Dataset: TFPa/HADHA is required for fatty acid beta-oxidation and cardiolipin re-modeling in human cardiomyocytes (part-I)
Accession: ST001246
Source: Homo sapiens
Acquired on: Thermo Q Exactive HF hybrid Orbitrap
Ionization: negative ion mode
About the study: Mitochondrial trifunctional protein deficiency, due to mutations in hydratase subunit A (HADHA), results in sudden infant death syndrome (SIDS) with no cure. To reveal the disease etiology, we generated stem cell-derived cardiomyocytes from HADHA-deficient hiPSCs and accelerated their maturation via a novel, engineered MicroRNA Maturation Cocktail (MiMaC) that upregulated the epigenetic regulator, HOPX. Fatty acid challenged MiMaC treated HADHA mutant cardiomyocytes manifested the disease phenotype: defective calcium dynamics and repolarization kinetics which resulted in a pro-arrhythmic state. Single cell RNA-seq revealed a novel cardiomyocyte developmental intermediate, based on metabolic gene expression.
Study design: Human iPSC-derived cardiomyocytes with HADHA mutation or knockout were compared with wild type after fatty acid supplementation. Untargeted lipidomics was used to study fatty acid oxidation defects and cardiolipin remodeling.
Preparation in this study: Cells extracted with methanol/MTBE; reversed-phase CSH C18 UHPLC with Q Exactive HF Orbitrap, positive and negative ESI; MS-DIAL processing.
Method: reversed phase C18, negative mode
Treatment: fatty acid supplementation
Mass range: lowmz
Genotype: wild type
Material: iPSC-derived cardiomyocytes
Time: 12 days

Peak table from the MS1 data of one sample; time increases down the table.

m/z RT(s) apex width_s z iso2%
325.184 52 8.8e5 5 1 -
127.000 52 6.9e5 5 - -
122.035 52 2.5e5 7 - -
194.905 52 1.4e5 21 - -
212.927 53 1.2e5 6 - -
132.019 55 5.3e5 4 - -
118.040 55 5.2e5 8 - -
130.040 55 4.3e5 24 - -
109.040 55 3.4e5 9 - -
199.170 56 1.1e6 6 1 -
212.127 56 2.9e5 2 - -
572.206 56 2.4e5 7 - -
555.216 56 2.0e5 6 1 -
273.092 56 1.4e5 4 - -
212.015 56 4.9e5 3 - -
569.231 57 3.8e5 7 1 -
580.898 57 2.9e5 3 1 100
545.187 57 2.8e5 7 1 33
566.882 57 1.4e5 3 - -
568.879 57 1.4e5 3 - -
520.877 57 1.8e5 4 - -
356.281 58 3.1e5 7 1 -
253.217 58 3.0e5 5 1 -
122.035 58 2.2e5 6 - -
522.874 58 2.0e5 4 - -
584.893 58 1.9e5 4 - -
456.334 58 1.4e5 5 - -
578.901 58 1.4e5 4 - -
353.212 59 3.6e5 5 1 -
116.933 59 1.4e5 5 - -
480.381 59 1.6e5 6 - -
212.052 59 1.4e5 7 - -
297.244 60 5.8e5 13 - -
122.035 60 2.0e5 2 - -
466.365 60 1.2e5 6 1 -
233.154 61 6.9e5 4 1 -
500.279 62 4.0e5 5 1 -
509.289 62 2.5e5 5 1 -
181.009 62 1.3e5 21 - -
127.000 63 6.0e5 3 - -
279.233 65 3.8e5 5 1 -
358.242 65 1.7e5 5 - -
482.349 65 1.7e5 4 - -
303.233 65 1.3e5 5 - -
225.186 65 2.3e5 5 1 -
236.971 65 1.3e5 69 - -
250.145 66 2.9e5 4 1 -
121.943 66 1.5e5 12 - -
212.097 66 1.3e5 9 - -
222.936 66 1.2e5 4 - -
106.040 67 5.5e5 5 1 -
132.019 67 5.1e5 11 - -
127.000 67 7.5e5 5 - -
307.122 68 1.6e5 6 - -
212.021 69 5.1e5 6 - -
118.040 69 4.7e5 3 1 -
132.019 69 4.9e5 2 - -
283.969 69 1.5e5 7 - -
212.052 69 1.3e5 12 - -
120.056 69 4.5e5 26 - -
213.185 69 3.9e5 4 - -
212.019 71 6.8e5 11 - -
568.264 72 1.2e5 3 - -
143.915 72 7.7e5 22 - -
546.282 72 7.0e5 4 1 -
522.237 72 4.2e5 5 1 25
532.266 72 2.3e5 5 - -
486.260 72 2.2e5 4 1 -
431.193 72 2.2e5 14 - -
116.069 72 1.4e5 4 - -
929.566 72 1.4e5 2 - -
614.270 72 1.4e5 4 - -
450.166 72 1.2e5 4 - -
130.040 73 4.2e5 14 - -
549.256 73 2.4e5 5 1 -
628.285 73 2.4e5 4 1 -
554.347 73 1.9e5 4 1 -
604.241 73 1.4e5 5 - -
115.029 73 1.3e5 32 - -
951.547 73 1.2e5 3 1 -
106.040 73 5.5e5 15 - -
108.019 73 1.5e5 20 - -
123.055 73 1.3e5 73 - -
134.894 73 9.0e5 6 - -
115.919 73 6.6e5 12 - -
251.202 74 2.0e5 5 - -
473.283 74 1.4e5 4 - -
132.019 75 4.9e5 5 - -
165.040 75 1.2e5 6 - -
212.131 76 7.1e5 42 - -
214.080 76 5.1e5 97 - -
398.328 76 1.4e5 4 - -
136.051 76 1.3e5 52 - -
301.160 77 4.0e5 4 1 -
344.281 77 3.1e5 4 1 -
211.227 77 2.1e5 5 - -
212.927 77 2.1e5 4 - -
212.052 77 1.5e5 7 - -
458.349 77 5.8e5 4 1 -
109.040 77 4.0e5 57 - -
